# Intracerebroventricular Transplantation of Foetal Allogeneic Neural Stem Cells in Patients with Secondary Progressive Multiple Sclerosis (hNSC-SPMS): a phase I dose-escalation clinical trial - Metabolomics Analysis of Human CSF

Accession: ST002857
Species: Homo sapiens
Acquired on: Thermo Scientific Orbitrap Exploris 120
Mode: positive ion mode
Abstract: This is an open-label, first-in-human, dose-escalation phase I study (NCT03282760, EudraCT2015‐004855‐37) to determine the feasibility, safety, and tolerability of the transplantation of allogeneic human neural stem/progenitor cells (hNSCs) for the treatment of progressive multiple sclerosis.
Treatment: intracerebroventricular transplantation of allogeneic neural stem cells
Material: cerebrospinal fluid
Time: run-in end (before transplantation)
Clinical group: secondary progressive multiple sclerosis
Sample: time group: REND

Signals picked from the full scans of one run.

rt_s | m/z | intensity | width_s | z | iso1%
123 | 371.819 | 4.5e4 | 6 | - | -
123 | 359.028 | 3.6e4 | 2 | - | -
123 | 396.226 | 5.5e5 | 1 | - | -
123 | 236.162 | 3.1e5 | 1 | - | -
123 | 374.244 | 2.3e5 | 1 | - | -
123 | 214.180 | 2.1e5 | 2 | - | -
123 | 311.183 | 1.3e5 | 2 | - | -
123 | 293.172 | 6.7e4 | 4 | - | -
123 | 243.159 | 6.5e4 | 2 | - | -
123 | 271.190 | 5.2e4 | 2 | - | -
123 | 421.772 | 3.4e4 | 7 | - | -
124 | 209.154 | 4.6e5 | 1 | - | -
124 | 294.075 | 2.0e5 | 1 | - | -
124 | 397.325 | 1.0e5 | 9 | - | -
124 | 365.194 | 7.7e4 | 11 | - | -
124 | 787.667 | 5.6e4 | 7 | - | -
124 | 400.338 | 4.7e4 | 4 | - | -
124 | 335.183 | 3.6e4 | 7 | - | -
124 | 781.228 | 1.8e5 | 6 | - | -
124 | 398.341 | 1.8e5 | 7 | 2 | 64
124 | 443.199 | 1.8e5 | 2 | - | -
124 | 277.216 | 1.0e5 | 2 | - | -
124 | 287.222 | 8.7e4 | 1 | - | -
124 | 433.171 | 8.2e4 | 2 | - | -
124 | 501.158 | 5.7e4 | 1 | - | -
124 | 255.158 | 4.8e4 | 2 | - | -
124 | 375.212 | 5.4e5 | 2 | 1 | 19
124 | 302.305 | 3.9e5 | 1 | 1 | 20
124 | 519.139 | 3.3e5 | 18 | 1 | 43
124 | 213.600 | 3.3e5 | 2 | - | -
124 | 277.128 | 2.5e5 | 1 | - | -
124 | 318.300 | 1.3e5 | 1 | - | -
124 | 393.330 | 1.3e5 | 6 | - | -
124 | 511.187 | 1.2e5 | 1 | - | -
124 | 234.114 | 1.2e5 | 1 | - | -
124 | 411.189 | 1.0e5 | 2 | - | -
124 | 389.112 | 9.6e4 | 16 | - | -
124 | 185.117 | 9.5e4 | 1 | - | -
124 | 385.167 | 8.8e4 | 1 | - | -
124 | 579.175 | 7.0e4 | 1 | - | -
124 | 125.096 | 6.6e4 | 2 | - | -
124 | 209.117 | 6.3e4 | 2 | - | -
124 | 385.333 | 6.2e4 | 3 | - | -
124 | 647.162 | 6.0e4 | 1 | - | -
124 | 503.108 | 5.3e4 | 14 | - | -
124 | 772.623 | 4.9e4 | 9 | - | -
124 | 391.834 | 4.2e4 | 3 | - | -
124 | 337.235 | 3.9e4 | 6 | - | -
124 | 298.082 | 3.6e4 | 10 | - | -
124 | 343.787 | 3.4e4 | 5 | - | -
124 | 193.159 | 3.3e4 | 1 | - | -
124 | 741.196 | 5.9e5 | 11 | 1 | 62
124 | 387.274 | 4.4e5 | 1 | 1 | 20
124 | 206.513 | 2.9e5 | 1 | - | -
124 | 258.279 | 2.6e5 | 1 | - | -
124 | 397.333 | 1.8e5 | 6 | 2 | 68
124 | 235.130 | 1.6e5 | 1 | - | -
124 | 247.167 | 1.5e5 | 14 | - | -
124 | 789.620 | 1.3e5 | 13 | - | -
124 | 406.840 | 1.1e5 | 7 | - | -
124 | 407.042 | 1.0e5 | 1 | - | -
124 | 341.051 | 1.0e5 | 1 | - | -
124 | 759.638 | 8.6e4 | 11 | - | -
124 | 327.142 | 7.9e4 | 1 | - | -
124 | 451.230 | 7.3e4 | 1 | - | -
124 | 228.269 | 7.1e4 | 2 | - | -
124 | 195.138 | 6.8e4 | 4 | - | -
124 | 370.992 | 6.4e4 | 1 | - | -
124 | 316.285 | 6.4e4 | 2 | - | -
124 | 281.051 | 6.3e4 | 2 | - | -
124 | 815.692 | 5.7e4 | 6 | - | -
124 | 758.570 | 5.4e4 | 12 | - | -
124 | 277.141 | 5.2e4 | 5 | - | -
124 | 230.106 | 4.6e4 | 1 | - | -
124 | 704.579 | 4.4e4 | 10 | - | -
124 | 163.991 | 4.2e4 | 8 | - | -
124 | 347.183 | 3.3e4 | 4 | - | -
125 | 309.090 | 5.4e5 | 1 | - | -
125 | 361.036 | 2.0e5 | 2 | - | -
125 | 311.087 | 2.0e5 | 1 | - | -
125 | 256.300 | 1.3e5 | 1 | - | -
125 | 340.053 | 1.1e5 | 2 | - | -
125 | 322.078 | 1.0e5 | 1 | - | -
125 | 799.669 | 6.9e4 | 11 | - | -
125 | 251.201 | 3.8e4 | 16 | - | -
125 | 69.045 | 3.7e4 | 4 | - | -
125 | 341.262 | 3.5e4 | 2 | - | -
125 | 799.160 | 3.3e5 | 8 | 1 | 55
125 | 80.050 | 1.5e5 | 6 | - | -
125 | 199.169 | 1.0e5 | 1 | - | -
125 | 112.520 | 4.7e4 | 4 | - | -
125 | 291.157 | 4.4e4 | 3 | - | -
125 | 355.278 | 4.1e4 | 8 | - | -
125 | 797.162 | 5.6e5 | 8 | - | -
125 | 413.266 | 4.7e5 | 6 | 1 | 27
125 | 924.271 | 2.0e5 | 6 | - | -
125 | 245.109 | 8.5e4 | 1 | - | -
125 | 267.091 | 7.4e4 | 1 | - | -
125 | 381.330 | 3.6e4 | 9 | - | -
126 | 391.284 | 5.8e5 | 7 | 1 | 28
126 | 785.184 | 5.7e5 | 8 | 1 | 37
126 | 161.081 | 2.2e5 | 2 | - | -
126 | 99.014 | 1.6e5 | 3 | - | -
126 | 149.023 | 1.3e5 | 1 | - | -
126 | 806.263 | 7.6e4 | 8 | 1 | 66
126 | 155.143 | 5.6e4 | 5 | - | -
126 | 357.301 | 4.8e4 | 2 | - | -
126 | 205.017 | 8.7e4 | 6 | - | -
126 | 536.166 | 7.7e4 | 8 | - | -
126 | 214.253 | 5.2e4 | 2 | - | -
126 | 349.199 | 4.5e4 | 10 | - | -
126 | 247.227 | 4.3e4 | 2 | - | -
126 | 241.216 | 4.3e4 | 6 | - | -
126 | 410.856 | 3.8e4 | 11 | - | -
126 | 261.110 | 5.1e5 | 1 | 1 | 14
126 | 136.022 | 1.9e5 | 1 | - | -
126 | 270.316 | 1.7e5 | 1 | - | -
126 | 328.321 | 1.6e5 | 1 | - | -
126 | 90.008 | 1.1e5 | 2 | - | -
126 | 249.146 | 6.4e4 | 5 | - | -
126 | 798.163 | 3.5e5 | 8 | - | -
126 | 316.321 | 2.5e5 | 2 | 1 | 18
126 | 406.338 | 1.9e5 | 7 | - | -
126 | 407.346 | 1.9e5 | 6 | 2 | 60
126 | 435.235 | 1.8e5 | 1 | - | -
126 | 925.271 | 1.8e5 | 5 | 1 | 83
126 | 384.325 | 1.5e5 | 7 | 2 | 66
126 | 393.832 | 8.2e4 | 7 | - | -
126 | 343.286 | 6.9e4 | 8 | - | -
126 | 505.335 | 6.5e4 | 1 | - | -
126 | 434.306 | 5.9e4 | 11 | - | -
126 | 279.158 | 4.1e4 | 2 | - | -
126 | 193.159 | 4.0e4 | 1 | - | -
126 | 163.076 | 3.9e4 | 2 | - | -
126 | 335.219 | 3.8e4 | 5 | - | -
126 | 802.159 | 3.5e4 | 5 | - | -
126 | 155.994 | 3.3e4 | 1 | - | -
127 | 540.890 | 1.2e5 | 6 | - | -
127 | 374.326 | 7.4e4 | 1 | - | -
127 | 610.185 | 7.1e4 | 3 | - | -
127 | 273.242 | 4.6e4 | 2 | - | -
127 | 838.839 | 3.7e4 | 5 | - | -
127 | 433.298 | 8.3e4 | 11 | - | -
127 | 167.107 | 8.3e4 | 2 | - | -
127 | 215.053 | 7.8e4 | 1 | - | -
127 | 746.606 | 1.1e5 | 10 | 1 | 51
127 | 703.575 | 1.0e5 | 11 | - | -
127 | 191.164 | 8.9e4 | 1 | - | -
127 | 255.159 | 7.3e4 | 1 | - | -
127 | 800.672 | 5.3e4 | 10 | - | -
127 | 781.620 | 4.4e4 | 1 | - | -
127 | 139.112 | 4.4e4 | 3 | - | -
127 | 469.184 | 4.2e4 | 2 | - | -
127 | 434.807 | 4.0e4 | 9 | - | -
127 | 797.626 | 3.4e4 | 7 | - | -
127 | 270.978 | 6.2e5 | 1 | - | -
127 | 498.901 | 6.0e5 | 2 | 1 | 9
127 | 80.948 | 5.8e5 | 1 | - | -
127 | 218.920 | 4.5e5 | 1 | - | -
127 | 463.131 | 4.4e5 | 2 | 1 | 34
127 | 352.898 | 3.6e5 | 2 | - | -
127 | 566.889 | 3.6e5 | 1 | - | -
127 | 811.669 | 3.4e5 | 12 | 1 | 63
127 | 420.885 | 3.0e5 | 4 | - | -
127 | 372.882 | 2.8e5 | 1 | - | -
127 | 180.990 | 2.3e5 | 1 | - | -
127 | 440.869 | 2.2e5 | 2 | - | -
127 | 810.600 | 2.2e5 | 1 | 1 | 46
127 | 488.873 | 1.9e5 | 4 | - | -
127 | 782.568 | 1.9e5 | 2 | 1 | 63
127 | 634.877 | 1.7e5 | 1 | - | -
127 | 186.981 | 1.7e5 | 1 | - | -
127 | 284.910 | 1.7e5 | 2 | - | -
127 | 297.082 | 1.6e5 | 19 | - | -
127 | 835.667 | 1.6e5 | 2 | 1 | 64
127 | 472.902 | 1.5e5 | 5 | - | -
127 | 249.059 | 1.4e5 | 1 | - | -
127 | 474.940 | 1.3e5 | 1 | - | -
127 | 250.038 | 1.3e5 | 1 | - | -
127 | 406.953 | 1.3e5 | 1 | - | -
127 | 181.988 | 1.3e5 | 1 | - | -
127 | 208.032 | 1.2e5 | 1 | - | -
127 | 354.895 | 1.2e5 | 2 | - | -
127 | 422.882 | 1.1e5 | 2 | - | -
127 | 508.857 | 1.1e5 | 2 | - | -
127 | 242.925 | 1.1e5 | 2 | - | -
127 | 556.860 | 1.0e5 | 6 | - | -
127 | 702.864 | 9.5e4 | 5 | - | -
127 | 162.907 | 9.3e4 | 1 | - | -
127 | 139.963 | 8.3e4 | 1 | - | -
127 | 209.946 | 8.3e4 | 4 | - | -
127 | 768.589 | 8.3e4 | 2 | - | -
127 | 325.199 | 8.1e4 | 2 | - | -
127 | 338.965 | 7.8e4 | 1 | - | -
127 | 256.962 | 7.6e4 | 1 | - | -
127 | 624.848 | 7.6e4 | 5 | - | -
127 | 306.895 | 6.2e4 | 2 | - | -
127 | 542.928 | 6.0e4 | 2 | - | -
127 | 429.089 | 5.9e4 | 15 | - | -
127 | 425.967 | 5.7e4 | 1 | - | -
127 | 770.851 | 5.4e4 | 5 | - | -
127 | 692.835 | 5.2e4 | 9 | - | -
127 | 174.029 | 5.0e4 | 12 | - | -
127 | 395.205 | 5.0e4 | 1 | - | -
127 | 482.857 | 4.6e4 | 5 | - | -
127 | 790.623 | 4.3e4 | 5 | - | -
127 | 760.641 | 4.0e4 | 12 | - | -
127 | 903.653 | 3.9e4 | 2 | - | -
127 | 174.953 | 3.7e4 | 5 | - | -
127 | 342.869 | 3.6e4 | 2 | - | -
127 | 238.907 | 3.4e4 | 1 | - | -
128 | 113.071 | 6.0e5 | 2 | - | -
128 | 83.060 | 3.2e5 | 3 | - | -
128 | 788.617 | 3.1e5 | 12 | - | -
128 | 760.586 | 2.9e5 | 11 | 1 | 49
128 | 82.945 | 2.3e5 | 1 | - | -
128 | 511.230 | 2.2e5 | 1 | - | -
128 | 785.653 | 2.1e5 | 13 | - | -
128 | 833.651 | 2.1e5 | 2 | 1 | 43
128 | 377.023 | 1.6e5 | 1 | - | -
128 | 265.090 | 1.6e5 | 1 | - | -
128 | 807.636 | 1.4e5 | 2 | 1 | 53
128 | 138.995 | 1.2e5 | 1 | - | -
128 | 265.053 | 9.7e4 | 1 | - | -
128 | 608.877 | 9.2e4 | 6 | - | -
128 | 281.106 | 8.8e4 | 1 | - | -
128 | 208.040 | 8.5e4 | 1 | - | -
128 | 803.171 | 8.1e4 | 2 | 1 | 64
128 | 226.043 | 7.6e4 | 1 | - | -
128 | 490.869 | 6.9e4 | 2 | - | -
128 | 209.029 | 5.8e4 | 1 | - | -
128 | 411.272 | 5.3e4 | 2 | - | -
128 | 201.991 | 5.1e4 | 2 | - | -
128 | 200.996 | 4.1e4 | 1 | - | -
128 | 550.845 | 3.7e4 | 7 | - | -
128 | 376.039 | 3.6e4 | 1 | - | -
128 | 371.279 | 3.4e4 | 2 | - | -
128 | 759.573 | 3.3e4 | 3 | - | -
128 | 813.686 | 3.1e5 | 12 | 1 | 52
128 | 236.141 | 1.7e5 | 1 | - | -
128 | 151.123 | 1.2e5 | 2 | - | -
128 | 298.111 | 8.8e4 | 2 | - | -
128 | 168.919 | 3.4e4 | 3 | - | -
128 | 375.212 | 6.2e5 | 1 | 1 | 24
128 | 151.112 | 4.3e5 | 1 | - | -
128 | 443.199 | 2.2e5 | 1 | - | -
128 | 109.065 | 1.9e5 | 1 | - | -
128 | 447.311 | 1.4e5 | 1 | - | -
128 | 277.216 | 1.1e5 | 1 | - | -
128 | 199.180 | 6.4e4 | 19 | - | -
128 | 151.075 | 6.0e4 | 1 | - | -
128 | 339.214 | 5.9e4 | 3 | - | -
128 | 796.622 | 5.1e4 | 13 | - | -
128 | 121.065 | 4.3e4 | 3 | - | -
128 | 283.190 | 4.1e4 | 12 | - | -
129 | 409.256 | 6.1e5 | 2 | 1 | 21
129 | 209.154 | 2.0e5 | 1 | - | -
129 | 241.074 | 1.8e5 | 1 | - | -
129 | 87.092 | 1.4e5 | 3 | - | -
129 | 128.118 | 1.0e5 | 5 | - | -
129 | 101.071 | 8.8e4 | 3 | - | -
129 | 933.224 | 8.7e4 | 5 | 1 | 56
129 | 277.180 | 7.9e4 | 2 | - | -
129 | 77.999 | 6.6e4 | 2 | - | -
129 | 404.301 | 5.5e4 | 2 | - | -
129 | 152.995 | 4.5e4 | 2 | - | -
129 | 333.204 | 4.3e4 | 6 | - | -
129 | 335.219 | 4.0e4 | 3 | - | -
129 | 304.300 | 3.7e5 | 2 | 1 | 21
129 | 432.238 | 3.1e5 | 1 | - | -
129 | 341.196 | 1.8e5 | 1 | - | -
129 | 419.241 | 1.5e5 | 1 | - | -
129 | 215.164 | 1.4e5 | 1 | - | -
129 | 99.014 | 1.2e5 | 2 | - | -
129 | 407.848 | 8.7e4 | 4 | 2 | 31
129 | 393.298 | 8.1e4 | 3 | - | -
129 | 305.172 | 6.0e4 | 2 | - | -
129 | 945.200 | 4.9e4 | 3 | 1 | 69
129 | 258.279 | 4.9e4 | 2 | - | -
129 | 307.188 | 4.6e4 | 10 | - | -
129 | 611.185 | 3.7e4 | 2 | - | -
129 | 299.104 | 5.8e5 | 1 | - | -
129 | 321.086 | 3.7e5 | 1 | - | -
129 | 192.138 | 3.1e5 | 1 | - | -
129 | 299.183 | 3.1e5 | 8 | - | -
129 | 397.333 | 1.4e5 | 2 | 2 | 46
129 | 197.154 | 9.5e4 | 1 | - | -
129 | 111.522 | 8.4e4 | 5 | - | -
129 | 406.840 | 7.7e4 | 7 | - | -
129 | 126.103 | 6.7e4 | 3 | - | -
129 | 928.269 | 6.1e4 | 3 | - | -
129 | 155.993 | 4.5e4 | 4 | - | -
129 | 929.226 | 5.1e5 | 3 | 1 | 83
129 | 489.071 | 3.9e5 | 3 | 1 | 37
129 | 398.341 | 1.3e5 | 4 | - | -
129 | 384.325 | 1.1e5 | 4 | - | -
129 | 804.265 | 8.2e4 | 2 | 1 | 75
129 | 536.166 | 7.5e4 | 2 | - | -
129 | 181.122 | 7.4e4 | 1 | - | -
129 | 249.146 | 5.8e4 | 1 | - | -
129 | 393.832 | 5.6e4 | 3 | - | -
129 | 263.162 | 5.3e4 | 2 | - | -
129 | 68.994 | 4.9e4 | 2 | - | -
129 | 343.286 | 4.6e4 | 3 | - | -
129 | 400.338 | 3.7e4 | 2 | - | -
130 | 211.130 | 8.7e4 | 1 | - | -
130 | 371.317 | 8.2e4 | 3 | 2 | 49
130 | 243.195 | 6.3e4 | 2 | - | -
130 | 265.177 | 5.9e4 | 1 | - | -
130 | 359.241 | 5.8e4 | 1 | - | -
130 | 383.259 | 4.4e4 | 5 | - | -
130 | 125.096 | 4.4e4 | 2 | - | -
130 | 947.199 | 4.0e4 | 2 | - | -
130 | 141.102 | 3.8e4 | 1 | - | -
130 | 225.148 | 4.7e5 | 1 | - | -
130 | 109.023 | 2.5e5 | 3 | - | -
130 | 165.139 | 1.4e5 | 1 | - | -
130 | 300.186 | 5.7e4 | 6 | - | -
130 | 311.185 | 5.7e5 | 1 | - | -
130 | 111.117 | 5.5e5 | 1 | - | -
130 | 173.165 | 4.6e5 | 1 | - | -
130 | 327.008 | 3.9e5 | 1 | - | -
130 | 329.005 | 3.8e5 | 1 | - | -
130 | 176.107 | 3.5e5 | 1 | - | -
130 | 431.068 | 1.6e5 | 2 | - | -
130 | 453.189 | 9.6e4 | 1 | - | -
130 | 425.149 | 3.1e5 | 1 | - | -
130 | 427.186 | 1.2e5 | 2 | - | -
130 | 449.079 | 4.2e4 | 3 | - | -
131 | 124.087 | 6.4e5 | 1 | - | -
131 | 113.071 | 5.8e5 | 1 | - | -
131 | 85.076 | 4.7e5 | 1 | - | -
131 | 83.060 | 4.1e5 | 1 | - | -
131 | 263.086 | 3.4e5 | 1 | - | -
131 | 447.226 | 2.9e5 | 1 | - | -
131 | 555.176 | 7.2e4 | 6 | - | -
131 | 418.235 | 6.3e4 | 1 | - | -
131 | 385.333 | 3.7e4 | 1 | - | -
131 | 209.154 | 4.3e5 | 1 | - | -
131 | 449.349 | 3.5e5 | 1 | - | -
131 | 405.204 | 2.5e5 | 3 | - | -
131 | 414.215 | 1.8e5 | 1 | - | -
131 | 484.116 | 1.2e5 | 1 | - | -
131 | 890.234 | 4.2e4 | 9 | - | -
131 | 235.130 | 3.7e5 | 1 | - | -
131 | 80.037 | 1.4e5 | 1 | - | -
131 | 495.152 | 9.8e4 | 2 | - | -
131 | 88.076 | 6.6e4 | 8 | - | -
131 | 82.053 | 3.4e4 | 2 | - | -
131 | 235.069 | 6.2e5 | 1 | 2 | 37
131 | 373.080 | 5.7e5 | 1 | 1 | 20
131 | 165.076 | 5.0e5 | 1 | - | -
131 | 276.096 | 4.9e5 | 1 | 2 | 26
131 | 356.069 | 4.0e5 | 1 | - | -
131 | 119.086 | 3.5e5 | 1 | - | -
131 | 119.087 | 2.2e5 | 1 | - | -
131 | 494.254 | 1.9e5 | 1 | 1 | 49
131 | 121.966 | 1.6e5 | 5 | - | -
131 | 839.419 | 8.3e4 | 1 | - | -
131 | 277.096 | 7.3e4 | 1 | - | -
131 | 98.014 | 7.2e4 | 6 | - | -
131 | 244.074 | 7.1e4 | 1 | - | -
131 | 217.105 | 5.2e4 | 18 | - | -
131 | 145.979 | 4.6e4 | 3 | - | -
131 | 265.090 | 4.5e4 | 2 | - | -
131 | 82.048 | 4.4e4 | 2 | - | -
132 | 271.188 | 6.5e5 | 1 | - | -
132 | 867.372 | 4.2e5 | 1 | 1 | 54
132 | 357.067 | 2.7e5 | 1 | - | -
132 | 501.296 | 2.0e5 | 2 | - | -
132 | 573.168 | 1.9e5 | 2 | - | -
132 | 515.137 | 1.7e5 | 2 | - | -
132 | 446.254 | 1.6e5 | 2 | 1 | 42
132 | 483.249 | 1.4e5 | 1 | - | -
132 | 408.118 | 1.4e5 | 1 | - | -
132 | 151.112 | 1.3e5 | 2 | - | -
132 | 709.144 | 1.3e5 | 1 | - | -
132 | 84.044 | 1.1e5 | 2 | - | -
132 | 473.265 | 1.0e5 | 1 | - | -
132 | 103.956 | 9.8e4 | 3 | - | -
132 | 211.169 | 8.3e4 | 2 | - | -
132 | 445.011 | 7.6e4 | 1 | - | -
132 | 264.587 | 7.5e4 | 2 | - | -
132 | 243.522 | 6.6e4 | 1 | - | -
132 | 405.239 | 5.9e4 | 2 | - | -
132 | 384.827 | 5.4e4 | 6 | - | -
132 | 641.156 | 1.8e5 | 1 | - | -
132 | 271.125 | 1.4e5 | 1 | - | -
132 | 249.206 | 1.2e5 | 1 | - | -
132 | 90.008 | 9.3e4 | 4 | - | -
132 | 537.119 | 7.8e4 | 1 | - | -
132 | 406.207 | 7.4e4 | 3 | - | -
132 | 152.995 | 6.8e4 | 4 | - | -
132 | 199.169 | 3.7e4 | 4 | - | -
132 | 925.271 | 3.1e5 | 4 | - | -
132 | 80.050 | 2.7e5 | 5 | - | -
132 | 927.271 | 1.5e5 | 4 | - | -
132 | 227.201 | 8.1e4 | 1 | - | -
132 | 80.948 | 7.7e4 | 2 | - | -
132 | 79.029 | 7.4e4 | 2 | - | -
